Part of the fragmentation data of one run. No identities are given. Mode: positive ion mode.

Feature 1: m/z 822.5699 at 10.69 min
226.953 287 / 243.939 58 / 362.921 68 / 787.536 54 / 802.527 60 / 802.824 63 / 802.891 811 / 803.224 629 / 803.554 537 / 803.681 67 / 803.888 212 / 804.226 53 / 806.534 52 / 818.479 53 / 818.615 56 / 819.561 54 / 819.896 96 / 820.243 98 / 820.566 124 / 820.923 77 / 821.048 65 / 822.568 999

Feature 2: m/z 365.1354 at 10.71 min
90.977 151 / 158.964 135 / 162.999 13 / 226.951 192 / 227.958 19 / 228.965 8 / 363.220 16 / 363.256 8 / 365.137 999

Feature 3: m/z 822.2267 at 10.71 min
87.044 80 / 107.964 51 / 158.964 54 / 226.953 331 / 243.943 66 / 337.101 47 / 430.913 45 / 447.901 51 / 785.512 50 / 785.977 52 / 795.974 52 / 798.174 53 / 802.893 395 / 803.218 591 / 803.562 314 / 803.893 251 / 804.226 93 / 817.650 50 / 818.598 67 / 820.494 54 / 820.567 150 / 822.235 999

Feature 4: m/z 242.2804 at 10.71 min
78.877 467 / 85.100 967 / 107.967 999 / 110.104 322 / 153.115 467 / 159.094 322 / 175.039 387 / 240.203 387

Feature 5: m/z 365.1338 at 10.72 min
90.977 156 / 158.964 158 / 226.950 221 / 228.958 11 / 365.137 999

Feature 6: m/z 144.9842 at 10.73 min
121.966 999 / 123.963 40 / 131.962 128 / 144.982 390

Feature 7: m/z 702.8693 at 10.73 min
90.979 60 / 158.964 386 / 226.951 999 / 227.952 85 / 276.847 44 / 294.945 61 / 337.112 83 / 362.879 52 / 362.923 190 / 365.136 104 / 430.915 739 / 431.910 78 / 434.948 47 / 498.900 204 / 566.890 171 / 634.880 47 / 698.960 80 / 699.462 184 / 699.943 58 / 699.982 115 / 700.474 90 / 700.645 59

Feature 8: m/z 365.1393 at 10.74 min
90.976 146 / 158.963 166 / 159.963 13 / 226.951 237 / 227.953 12 / 228.957 14 / 243.096 12 / 363.182 12 / 363.248 13 / 365.136 999

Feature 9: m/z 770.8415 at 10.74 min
90.978 104 / 158.964 364 / 200.955 51 / 226.952 999 / 230.993 44 / 294.944 72 / 298.971 80 / 362.926 253 / 430.914 350 / 431.920 44 / 498.902 370 / 499.902 43 / 566.888 264 / 707.650 56 / 724.822 51 / 725.484 80 / 726.501 50 / 744.834 41 / 756.778 52 / 767.782 72 / 768.862 79

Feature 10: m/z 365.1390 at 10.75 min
90.977 228 / 158.964 169 / 226.950 295 / 228.950 15 / 243.099 12 / 365.136 999

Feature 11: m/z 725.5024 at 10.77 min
158.964 25 / 175.133 16 / 226.949 26 / 287.186 18 / 305.873 18 / 362.928 18 / 685.438 239 / 686.441 125 / 687.435 30 / 706.157 24 / 706.466 15 / 709.480 16 / 709.816 22 / 720.167 14 / 723.166 32 / 723.512 46 / 723.601 16 / 723.814 17 / 723.876 17 / 724.000 26 / 725.492 999

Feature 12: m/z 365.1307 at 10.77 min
90.977 291 / 123.044 12 / 158.963 196 / 159.962 18 / 162.997 15 / 163.071 12 / 226.908 18 / 226.951 269 / 227.952 18 / 230.984 15 / 244.105 13 / 363.182 18 / 365.135 999

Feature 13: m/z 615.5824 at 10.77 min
135.002 31 / 158.964 66 / 205.085 25 / 212.776 24 / 226.954 91 / 247.822 29 / 277.951 35 / 302.702 28 / 340.967 26 / 343.228 31 / 407.264 32 / 475.189 45 / 539.370 50 / 573.366 65 / 582.859 28 / 583.400 27 / 611.899 84 / 612.384 37 / 612.899 62 / 613.166 31 / 614.047 25 / 615.584 999

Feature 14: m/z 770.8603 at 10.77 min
158.963 179 / 163.032 47 / 226.952 999 / 294.943 74 / 362.929 210 / 430.913 416 / 431.924 55 / 498.905 408 / 499.907 41 / 500.900 56 / 566.875 95 / 634.871 115 / 706.627 56 / 726.173 47 / 745.509 46 / 751.664 41 / 756.696 42 / 768.513 54 / 768.850 63

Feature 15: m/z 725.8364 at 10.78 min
90.980 43 / 158.961 25 / 216.923 30 / 226.950 62 / 301.011 27 / 302.996 27 / 313.200 29 / 389.254 22 / 430.914 24 / 596.890 23 / 685.438 520 / 686.442 163 / 704.450 24 / 705.880 23 / 707.499 32 / 709.500 24 / 710.157 50 / 719.869 33 / 723.491 39 / 723.888 26 / 724.151 25 / 725.834 999

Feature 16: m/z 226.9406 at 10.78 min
90.977 999 / 158.964 366

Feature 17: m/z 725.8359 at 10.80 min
87.045 24 / 175.135 30 / 226.952 73 / 254.991 20 / 623.961 20 / 632.948 19 / 655.459 22 / 667.693 20 / 685.438 234 / 686.438 179 / 687.431 29 / 706.472 30 / 709.813 22 / 710.253 23 / 719.183 20 / 721.167 20 / 722.517 26 / 722.582 22 / 723.171 40 / 724.005 24 / 724.261 23 / 725.830 999

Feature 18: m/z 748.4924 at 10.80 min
200.954 225 / 226.950 314 / 243.936 105 / 270.981 235 / 389.250 89 / 402.306 128 / 404.911 115 / 701.462 123 / 709.367 263 / 724.812 557 / 725.146 702 / 725.497 828 / 725.575 100 / 725.829 999 / 726.160 317 / 726.505 363 / 744.491 355 / 744.831 562 / 745.185 294 / 745.506 110 / 745.805 100 / 748.488 217

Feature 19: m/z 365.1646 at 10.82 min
90.977 980 / 158.964 940 / 162.969 48 / 162.999 52 / 226.901 52 / 226.950 999 / 268.901 51 / 363.172 62 / 363.244 129

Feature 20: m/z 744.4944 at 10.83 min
90.977 170 / 150.124 165 / 200.950 96 / 226.949 876 / 404.927 170 / 430.918 370 / 469.922 137 / 471.788 110 / 472.906 145 / 474.934 121 / 676.601 145 / 677.578 118 / 724.818 203 / 725.144 294 / 725.500 999 / 725.842 928 / 726.169 511 / 726.838 135 / 741.570 110 / 741.700 110 / 742.508 195 / 744.501 812

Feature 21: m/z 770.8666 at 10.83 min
90.977 79 / 150.128 59 / 158.963 261 / 226.951 999 / 227.958 46 / 228.938 60 / 294.950 87 / 362.928 214 / 430.913 326 / 498.900 306 / 566.889 253 / 634.880 86 / 706.645 56 / 725.828 58 / 744.811 57 / 767.641 74 / 768.279 44 / 768.525 56 / 768.868 63 / 769.191 91

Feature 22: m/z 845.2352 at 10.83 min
158.965 233 / 226.954 494 / 298.969 171 / 362.937 171 / 456.838 143 / 803.553 184 / 820.581 251 / 821.029 146 / 821.562 536 / 821.882 327 / 822.230 989 / 822.568 999 / 822.899 989 / 823.240 769 / 823.567 265 / 823.606 153 / 823.914 174 / 841.218 143 / 841.562 178 / 841.914 397 / 842.579 153 / 843.557 982

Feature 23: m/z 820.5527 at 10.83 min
87.043 263 / 158.965 580 / 226.952 999 / 243.937 257 / 392.884 245 / 467.305 221 / 515.885 263 / 615.571 317 / 632.423 221 / 680.447 263 / 741.518 269 / 777.541 251 / 779.152 209 / 791.668 221 / 802.764 281 / 802.873 305 / 803.214 497 / 803.567 299 / 803.870 323 / 816.421 215 / 816.563 215 / 820.559 873

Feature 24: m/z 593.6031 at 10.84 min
129.985 62 / 140.974 68 / 158.967 216 / 184.893 214 / 199.252 86 / 218.128 68 / 226.950 212 / 249.158 66 / 283.118 83 / 309.324 122 / 310.308 999 / 311.322 199 / 319.087 86 / 320.861 118 / 327.345 113 / 329.354 60 / 366.160 60 / 524.686 75 / 590.742 145 / 591.369 180 / 591.418 128 / 593.599 330

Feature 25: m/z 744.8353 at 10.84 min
158.963 102 / 226.951 552 / 283.939 114 / 335.119 120 / 498.904 117 / 540.889 159 / 676.429 111 / 676.572 147 / 683.168 108 / 719.536 105 / 724.792 150 / 725.147 126 / 725.507 666 / 725.832 999 / 726.159 447 / 726.500 288 / 727.305 129 / 741.487 174 / 742.482 222 / 742.714 105 / 742.995 171 / 744.833 507

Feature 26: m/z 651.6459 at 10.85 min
90.978 45 / 158.964 80 / 171.064 40 / 226.950 218 / 311.932 55 / 337.104 999 / 338.111 138 / 340.317 40 / 378.908 41 / 447.899 95 / 554.064 49 / 609.045 42 / 648.094 69 / 648.438 173 / 649.406 81 / 649.458 77

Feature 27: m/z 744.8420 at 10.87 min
150.127 311 / 158.973 83 / 198.131 74 / 226.951 477 / 362.955 74 / 430.856 81 / 430.918 107 / 487.045 85 / 542.997 96 / 545.858 78 / 701.476 122 / 705.472 122 / 709.383 115 / 725.142 109 / 725.494 479 / 725.841 614 / 726.172 174 / 726.511 100 / 730.531 89 / 732.746 78 / 742.380 91 / 744.839 999

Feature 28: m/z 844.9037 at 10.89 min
117.089 105 / 158.958 139 / 226.950 622 / 249.159 170 / 298.974 143 / 362.929 151 / 364.160 97 / 430.914 163 / 472.908 126 / 820.546 151 / 821.064 226 / 822.232 513 / 822.570 999 / 822.911 564 / 823.248 299 / 823.598 112 / 829.803 95 / 840.901 122 / 841.237 207 / 841.569 452 / 841.902 272 / 843.247 105

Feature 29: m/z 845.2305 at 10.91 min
162.996 147 / 226.952 355 / 430.913 215 / 803.555 158 / 814.554 118 / 821.892 187 / 822.150 114 / 822.235 639 / 822.565 999 / 822.910 902 / 823.242 440 / 823.574 143 / 823.894 101 / 841.237 250 / 841.571 238 / 841.914 168 / 842.242 151 / 842.295 118 / 842.585 112 / 843.499 158 / 843.559 460 / 843.676 109

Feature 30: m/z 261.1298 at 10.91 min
90.979 21 / 122.066 12 / 122.093 11 / 123.043 12 / 133.100 11 / 147.074 10 / 149.969 9 / 161.096 11 / 220.139 8 / 261.131 999

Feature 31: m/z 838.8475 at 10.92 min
158.963 140 / 226.952 999 / 229.008 41 / 294.940 88 / 362.928 229 / 430.912 167 / 498.898 90 / 566.889 248 / 594.600 42 / 634.889 112 / 702.862 165 / 822.239 50 / 822.566 50 / 836.533 43 / 836.571 44 / 836.927 52

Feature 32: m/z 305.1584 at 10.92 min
91.057 74 / 212.242 60 / 237.043 20 / 246.190 38 / 301.110 22 / 303.088 41 / 303.142 28 / 305.157 999

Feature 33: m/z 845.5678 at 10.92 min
158.967 121 / 216.924 121 / 226.953 441 / 298.972 110 / 362.930 137 / 725.846 73 / 806.526 90 / 814.534 81 / 821.857 115 / 821.891 169 / 822.234 934 / 822.573 999 / 822.776 98 / 822.896 551 / 823.230 379 / 823.583 231 / 823.901 98 / 841.578 202 / 841.907 173 / 842.248 77 / 843.561 872 / 844.056 535

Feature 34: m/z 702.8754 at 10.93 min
90.978 65 / 158.965 388 / 226.951 999 / 294.936 70 / 362.924 167 / 365.134 69 / 430.910 451 / 432.916 52 / 498.902 178 / 566.888 121 / 699.455 121 / 699.984 60 / 700.494 43

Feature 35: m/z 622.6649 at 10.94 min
81.028 117 / 90.980 159 / 158.965 170 / 175.044 128 / 216.926 255 / 226.955 330 / 284.962 124 / 311.297 269 / 352.902 117 / 362.928 106 / 387.241 128 / 418.958 128 / 420.893 223 / 560.368 131 / 573.369 184 / 594.933 120 / 619.228 120 / 619.364 517 / 619.430 297 / 620.365 478 / 620.443 177 / 622.670 999

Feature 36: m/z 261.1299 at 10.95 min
90.051 10 / 123.045 13 / 133.097 8 / 147.079 12 / 180.992 10 / 189.079 8 / 189.094 10 / 204.026 9 / 217.070 10 / 245.150 11 / 261.130 999

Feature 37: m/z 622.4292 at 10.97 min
140.073 91 / 158.963 159 / 186.123 82 / 200.949 159 / 216.923 139 / 225.125 91 / 226.954 267 / 311.294 139 / 340.360 110 / 420.886 151 / 442.357 106 / 525.854 84 / 566.903 94 / 573.339 108 / 573.367 101 / 574.347 84 / 613.875 96 / 619.369 999 / 620.367 175 / 620.392 192 / 620.437 183 / 622.426 759

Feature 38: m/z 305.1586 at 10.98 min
91.054 87 / 105.009 16 / 170.037 38 / 174.951 19 / 212.237 86 / 213.233 16 / 245.088 22 / 262.190 27 / 283.013 13 / 303.155 36 / 305.156 999

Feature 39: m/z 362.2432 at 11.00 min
90.976 468 / 158.964 443 / 226.951 589 / 227.957 27 / 268.307 32 / 307.345 25 / 360.357 47 / 362.240 999

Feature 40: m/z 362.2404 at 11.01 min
90.977 254 / 158.964 251 / 226.950 363 / 227.950 28 / 360.358 30 / 362.241 999

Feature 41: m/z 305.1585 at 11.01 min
87.970 22 / 128.924 17 / 189.007 19 / 193.898 28 / 212.197 12 / 212.234 39 / 213.242 19 / 256.003 13 / 303.153 27 / 305.157 999

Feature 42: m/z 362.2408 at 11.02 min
90.977 257 / 91.056 18 / 158.964 190 / 159.965 12 / 226.952 281 / 227.956 28 / 229.899 13 / 275.301 14 / 360.374 18 / 362.242 999

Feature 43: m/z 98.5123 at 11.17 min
77.997 77 / 87.005 772 / 88.005 86 / 90.948 52 / 96.009 999 / 97.009 64

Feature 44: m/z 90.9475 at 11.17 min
74.939 76 / 77.992 73 / 79.019 70 / 79.996 67 / 84.944 47 / 86.984 99 / 87.005 999 / 88.005 596 / 88.026 140 / 89.002 102 / 90.949 283

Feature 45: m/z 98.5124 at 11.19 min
77.999 43 / 87.005 999 / 87.077 51 / 88.004 67 / 90.949 110 / 96.010 742 / 97.009 203

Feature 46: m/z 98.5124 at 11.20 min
87.004 999 / 95.992 55 / 96.009 422 / 97.010 74

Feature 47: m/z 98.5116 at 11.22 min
78.990 45 / 86.007 70 / 87.004 878 / 95.010 43 / 96.008 999 / 97.010 271

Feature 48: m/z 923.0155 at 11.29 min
236.963 44 / 245.938 49 / 247.931 140 / 250.915 79 / 259.929 51 / 299.923 46 / 319.935 75 / 321.931 244 / 339.942 87 / 391.931 58 / 453.954 78 / 545.954 75 / 565.958 204 / 566.969 45 / 655.975 48 / 657.977 97 / 675.982 59 / 677.975 291 / 678.975 71 / 789.992 526 / 790.986 70 / 923.014 999

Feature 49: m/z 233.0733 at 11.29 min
96.091 169 / 133.178 214 / 136.955 196 / 145.099 178 / 160.966 205 / 163.057 241 / 168.925 268 / 170.913 393 / 186.926 152 / 188.927 669 / 193.938 268 / 196.917 241 / 197.013 214 / 197.085 250 / 202.117 196 / 209.983 259 / 211.940 999 / 213.939 196 / 214.007 294 / 217.941 366 / 218.073 259 / 221.939 268

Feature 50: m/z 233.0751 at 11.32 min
105.035 101 / 113.966 70 / 132.969 129 / 151.976 74 / 162.902 74 / 169.961 83 / 170.910 123 / 193.930 98 / 201.931 101 / 205.938 95 / 206.936 64 / 208.943 120 / 209.064 77 / 209.943 123 / 211.940 343 / 214.911 67 / 215.019 64 / 218.072 80 / 223.929 64 / 223.948 89 / 229.949 74 / 233.078 999

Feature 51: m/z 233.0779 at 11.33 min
113.961 60 / 126.964 70 / 149.938 43 / 169.949 103 / 171.916 92 / 175.918 92 / 176.979 51 / 186.967 73 / 188.923 200 / 190.906 62 / 192.981 62 / 193.912 198 / 201.972 119 / 206.940 57 / 209.066 81 / 209.944 51 / 211.936 125 / 215.023 138 / 228.957 49 / 229.959 43 / 233.080 999

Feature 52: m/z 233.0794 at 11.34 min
95.050 28 / 105.031 29 / 106.048 36 / 134.894 25 / 168.925 31 / 170.918 57 / 185.969 35 / 187.928 28 / 188.923 164 / 190.116 39 / 190.916 40 / 190.958 33 / 198.015 35 / 199.152 37 / 200.062 41 / 206.083 27 / 206.115 33 / 209.063 41 / 211.938 108 / 228.960 27 / 229.926 27 / 233.079 999

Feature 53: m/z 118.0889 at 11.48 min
76.933 262 / 92.948 46 / 102.956 53 / 106.019 55 / 118.087 999

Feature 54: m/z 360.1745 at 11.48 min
105.033 162 / 107.088 48 / 163.076 999 / 164.086 53 / 204.046 70 / 215.023 92 / 244.868 46 / 262.888 92 / 267.882 110 / 283.029 55 / 285.895 44 / 295.881 103 / 297.011 64 / 302.879 53 / 307.871 57 / 322.821 50 / 327.884 61 / 328.815 59 / 332.786 46 / 332.882 53 / 343.160 46

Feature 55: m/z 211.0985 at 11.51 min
105.035 280 / 106.034 70 / 111.850 41 / 117.984 61 / 130.089 158 / 137.097 97 / 147.993 50 / 149.059 999 / 150.061 194 / 153.084 63 / 155.974 63 / 168.010 45 / 176.978 47 / 179.010 77 / 187.972 47 / 188.930 59 / 188.996 77 / 191.918 66 / 193.162 68 / 193.926 118 / 204.967 59 / 208.930 41

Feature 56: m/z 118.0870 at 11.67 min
76.934 106 / 94.943 82 / 112.945 72 / 118.086 999

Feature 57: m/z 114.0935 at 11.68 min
90.948 999 / 91.947 54 / 97.070 46 / 100.943 161 / 102.012 41 / 108.957 236 / 114.093 161

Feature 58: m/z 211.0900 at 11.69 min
89.059 76 / 95.087 66 / 105.034 602 / 106.034 66 / 120.967 60 / 125.985 57 / 130.084 63 / 137.064 91 / 138.993 82 / 149.033 72 / 149.060 999 / 150.063 113 / 162.006 173 / 170.906 88 / 172.913 57 / 175.142 66 / 188.920 154 / 190.960 69 / 193.932 259 / 197.013 63 / 204.979 54 / 208.937 126

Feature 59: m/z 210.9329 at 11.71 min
105.037 315 / 143.982 61 / 147.037 45 / 149.059 999 / 155.116 42 / 170.908 52 / 176.980 59 / 184.940 61 / 188.918 42 / 192.099 66 / 193.927 45 / 195.963 52 / 206.936 61 / 208.940 75 / 209.064 75

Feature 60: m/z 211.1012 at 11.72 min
105.034 325 / 106.919 64 / 143.979 97 / 149.028 125 / 149.059 999 / 150.064 140 / 153.090 85 / 162.898 67 / 164.108 58 / 164.157 67 / 170.914 55 / 175.920 52 / 176.978 67 / 186.926 67 / 188.920 76 / 193.925 61 / 195.117 70 / 208.937 67

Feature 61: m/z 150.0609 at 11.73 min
77.041 94 / 88.014 54 / 95.047 63 / 105.033 999 / 106.036 84 / 122.058 72 / 132.008 87 / 135.106 417 / 136.966 54 / 140.930 48 / 144.987 75 / 150.062 350

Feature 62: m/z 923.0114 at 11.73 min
175.983 40 / 229.928 54 / 247.933 238 / 248.919 41 / 250.911 56 / 256.963 53 / 259.947 53 / 265.956 47 / 319.932 108 / 321.927 116 / 339.947 39 / 433.943 73 / 453.949 106 / 565.957 105 / 566.955 67 / 657.976 87 / 677.978 379 / 678.970 55 / 789.992 645 / 790.977 53 / 808.006 50 / 923.015 999

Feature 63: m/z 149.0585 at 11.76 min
77.036 12 / 84.966 18 / 95.047 17 / 105.034 180 / 106.033 14 / 107.950 18 / 130.057 20 / 135.102 12 / 136.054 25 / 146.033 12 / 149.060 999

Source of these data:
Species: Homo sapiens
Acquired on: maXis
Study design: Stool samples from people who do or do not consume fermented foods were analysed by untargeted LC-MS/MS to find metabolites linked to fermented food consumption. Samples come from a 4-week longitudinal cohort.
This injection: material: feces
Title: Danone fermentation study
